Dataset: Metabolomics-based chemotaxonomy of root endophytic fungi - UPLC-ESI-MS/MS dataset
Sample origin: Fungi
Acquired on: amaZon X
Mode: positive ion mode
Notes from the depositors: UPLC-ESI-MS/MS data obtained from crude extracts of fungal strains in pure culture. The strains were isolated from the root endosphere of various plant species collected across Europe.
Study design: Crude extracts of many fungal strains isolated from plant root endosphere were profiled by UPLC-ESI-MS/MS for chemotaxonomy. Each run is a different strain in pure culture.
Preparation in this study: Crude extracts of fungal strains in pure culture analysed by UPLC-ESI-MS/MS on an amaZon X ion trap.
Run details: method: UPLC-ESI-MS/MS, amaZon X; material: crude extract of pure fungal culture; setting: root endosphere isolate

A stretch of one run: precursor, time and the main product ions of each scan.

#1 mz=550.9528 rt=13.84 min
298.1738(100.0) | 298.3591(33.4) | 534.1849(23.2) | 307.2100(19.9) | 293.2405(14.7) | 516.3654(14.0) | 330.9905(13.4) | 270.9278(12.8) | 386.0221(10.4) | 532.1282(9.3) | 299.1781(8.7) | 470.2401(8.6) | 234.0201(8.1) | 534.8642(5.9) | 343.0168(5.8) | 226.8570(5.3) | 320.9871(4.7)

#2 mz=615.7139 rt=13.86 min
557.3563(100.0) | 558.3204(18.9) | 501.2407(8.2) | 535.1190(7.2) | 571.2715(6.1) | 506.4592(6.0) | 335.0385(5.9) | 386.2407(5.9) | 556.1782(5.5) | 341.0843(3.7) | 483.0840(3.4) | 598.4309(3.4) | 306.7756(3.0) | 204.0530(2.9) | 559.3134(2.9) | 300.0841(2.7) | 453.2401(2.4) | 459.1469(2.4) | 333.1199(2.4) | 525.3647(2.2) | 344.9898(2.2) | 475.1144(1.9) | 245.0849(1.9) | 336.0821(1.7) | 571.4739(1.4) | 402.9582(1.0)

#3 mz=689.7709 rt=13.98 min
653.2721(100.0) | 652.3969(65.3) | 623.6158(58.2) | 614.4288(57.2) | 672.4696(55.5) | 517.2194(52.8) | 606.2163(51.9) | 609.2091(51.0) | 516.1475(50.9) | 670.3868(50.6) | 622.2559(46.6) | 659.3046(45.9) | 275.1159(43.4) | 334.1155(42.7) | 515.3055(42.1) | 660.2720(41.9) | 621.5217(41.4) | 671.4814(38.2) | 502.2142(35.9) | 407.0538(34.9) | 618.4594(34.1) | 607.3948(32.1) | 521.0844(31.6) | 529.0853(30.8) | 435.1153(30.5) | 362.8966(29.9) | 654.3972(29.7) | 684.1867(29.7) | 391.1160(28.3) | 606.3710(27.6) | 598.3652(27.2) | 312.3048(26.6) | 576.2408(25.6) | 335.9583(23.2) | 673.3826(22.4) | 401.0217(22.4)

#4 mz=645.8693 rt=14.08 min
563.2350(100.0) | 333.0219(58.3) | 565.1186(46.9) | 547.3545(42.6) | 562.1270(40.7) | 489.2720(40.4) | 390.9593(38.6) | 481.0221(37.0) | 460.1787(35.6) | 520.1156(34.6) | 601.2427(32.5) | 447.0855(29.5) | 452.9906(29.1) | 353.0215(29.0) | 299.2094(28.8) | 442.0529(26.5) | 628.3963(26.0) | 349.0533(24.9) | 389.9593(24.9) | 513.2719(24.7) | 572.3351(21.1) | 386.9600(19.6) | 613.2949(18.7) | 313.8345(18.7) | 388.9596(18.3) | 404.1460(17.5) | 627.3962(16.9) | 239.8047(15.2) | 343.9919(13.2) | 565.3510(12.3) | 519.3022(12.0) | 377.1772(10.2) | 391.3144(9.5) | 310.7413(9.3) | 475.2094(9.2) | 355.0193(8.9)

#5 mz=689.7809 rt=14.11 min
642.6259(100.0) | 653.3456(95.5) | 607.3301(80.2) | 608.4929(78.9) | 392.2405(78.0) | 609.2220(71.6) | 622.3685(70.2) | 607.1067(64.9) | 608.2653(62.5) | 419.3034(61.6) | 622.5315(57.6) | 672.4894(54.2) | 644.3969(53.5) | 461.8981(50.0) | 473.3966(47.8) | 532.2407(44.6) | 661.5096(41.6) | 571.4281(39.7) | 333.0841(34.6) | 562.1487(31.8) | 591.4283(31.4) | 606.5229(31.3) | 549.3657(31.1) | 599.3031(29.6) | 659.5206(27.2) | 394.1848(25.8) | 466.2089(25.3) | 495.2093(25.2) | 643.4307(24.9) | 523.3651(24.0) | 399.2090(23.7) | 353.0841(23.4) | 409.1466(22.4) | 526.2408(21.8) | 406.0302(20.0) | 642.2408(20.0)

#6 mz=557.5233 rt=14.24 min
279.1450(100.0) | 456.1790(35.2) | 280.9877(30.7) | 446.2404(26.7) | 539.2090(26.6) | 245.0528(25.1) | 299.9591(23.3) | 513.2397(9.7) | 347.7350(6.0) | 200.9547(5.6) | 281.1562(4.9) | 326.8750(1.1) | 526.2500(1.1)

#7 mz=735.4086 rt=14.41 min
653.3044(100.0) | 654.2696(83.6) | 501.1686(78.1) | 519.1602(60.4) | 502.1793(40.5) | 385.1198(35.5) | 520.1192(32.1) | 521.2247(12.6) | 386.1458(11.7) | 655.1793(11.7) | 733.6051(11.6) | 655.4016(11.6) | 731.5070(11.6) | 500.8638(10.1) | 520.2913(9.6) | 453.0034(7.0) | 654.7614(6.9) | 521.4205(6.2) | 656.3101(5.5) | 535.0901(5.5) | 350.9518(5.4) | 652.7228(5.1) | 454.1156(5.0) | 451.1028(4.9) | 518.3318(4.8) | 385.7511(4.0) | 652.2821(3.5) | 398.0530(3.0) | 715.2093(2.6) | 522.1971(2.6) | 516.9904(2.5) | 520.7100(2.4) | 515.2111(2.3) | 635.1809(2.2) | 651.2764(2.1) | 732.4346(2.1)

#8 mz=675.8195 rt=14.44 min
541.2523(100.0) | 657.3239(87.3) | 418.9905(75.1) | 388.9604(66.0) | 658.4183(60.8) | 542.1871(38.4) | 283.0179(31.4) | 497.2120(27.1) | 391.0316(23.6) | 631.2720(22.9) | 395.1293(20.0) | 284.9420(20.0) | 656.4596(19.8) | 494.9058(19.7) | 594.2736(19.2) | 407.1159(18.4) | 348.9311(18.3) | 647.3345(16.5) | 544.4905(15.5) | 389.9911(15.2) | 555.3029(14.8) | 285.8969(14.6) | 200.8670(10.7) | 464.8657(10.6) | 436.8366(10.4) | 418.0843(9.9) | 595.4592(9.0) | 613.5527(8.8) | 429.4908(8.0) | 452.1469(7.8) | 476.3651(7.2) | 659.4285(6.8) | 645.4415(6.1) | 494.1152(5.7) | 520.2399(5.6) | 556.4586(5.3)

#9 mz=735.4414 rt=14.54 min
653.0928(100.0) | 501.2091(98.5) | 654.8400(95.2) | 436.2105(90.6) | 503.0217(72.4) | 628.2724(71.1) | 654.1469(59.2) | 701.3673(58.8) | 599.3342(57.7) | 599.6515(55.0) | 408.1781(47.7) | 715.6466(47.4) | 433.8656(47.2) | 386.1781(47.0) | 574.3962(45.8) | 467.2092(42.9) | 428.9606(37.5) | 387.1156(37.4) | 717.4322(36.9) | 521.0829(35.1) | 380.0154(34.6) | 278.0839(34.3) | 501.9500(32.7) | 522.0210(31.2) | 567.5858(30.6) | 716.4916(30.1) | 656.2159(29.6) | 653.3087(29.3) | 689.2719(27.0) | 733.6455(26.7) | 733.4056(22.9) | 519.1136(22.4) | 655.2321(21.2) | 656.3685(20.8) | 270.8954(20.5) | 616.3021(19.8)

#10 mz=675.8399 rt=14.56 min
502.2916(100.0) | 656.3657(71.2) | 280.9128(44.3) | 389.0744(40.5) | 541.1404(39.9) | 613.4863(37.0) | 657.3028(31.8) | 555.4606(27.4) | 463.2405(25.7) | 527.3031(23.5) | 512.1476(22.3) | 490.3084(21.1) | 564.4012(21.0) | 591.3975(19.9) | 595.3977(19.3) | 645.3033(19.2) | 558.2408(17.1) | 490.0523(16.7) | 481.0528(15.1) | 448.0215(15.1) | 500.2081(15.1) | 374.0539(14.2) | 423.1156(13.1) | 631.3658(12.7) | 564.1793(11.7) | 644.3956(11.0) | 618.2812(9.6) | 440.9590(8.7) | 418.9286(8.3) | 542.2085(7.2) | 593.1840(7.2) | 603.4900(6.8) | 447.2359(6.0) | 658.6735(5.8) | 421.0794(4.9) | 494.2363(4.2)

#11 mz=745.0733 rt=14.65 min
664.3839(100.0) | 663.3089(46.7) | 675.3404(29.6) | 665.3934(17.0) | 665.0534(14.5) | 609.2954(11.1) | 663.5106(8.4) | 552.1782(7.1) | 607.3680(6.2) | 666.3990(3.1) | 663.7945(2.9) | 608.2059(1.6) | 666.0791(1.2)

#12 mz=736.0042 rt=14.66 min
653.3280(100.0) | 654.2823(81.6) | 655.3593(21.1) | 533.0209(3.5) | 656.2048(3.5) | 654.7549(3.2) | 519.2360(3.1) | 534.1010(2.8) | 636.2211(2.4) | 652.4194(2.3) | 652.1882(2.2) | 534.3364(2.1) | 517.1158(1.7) | 635.4317(1.6) | 651.9594(1.5) | 637.2477(1.5) | 637.4327(1.4) | 636.5306(1.3) | 243.0217(1.0)
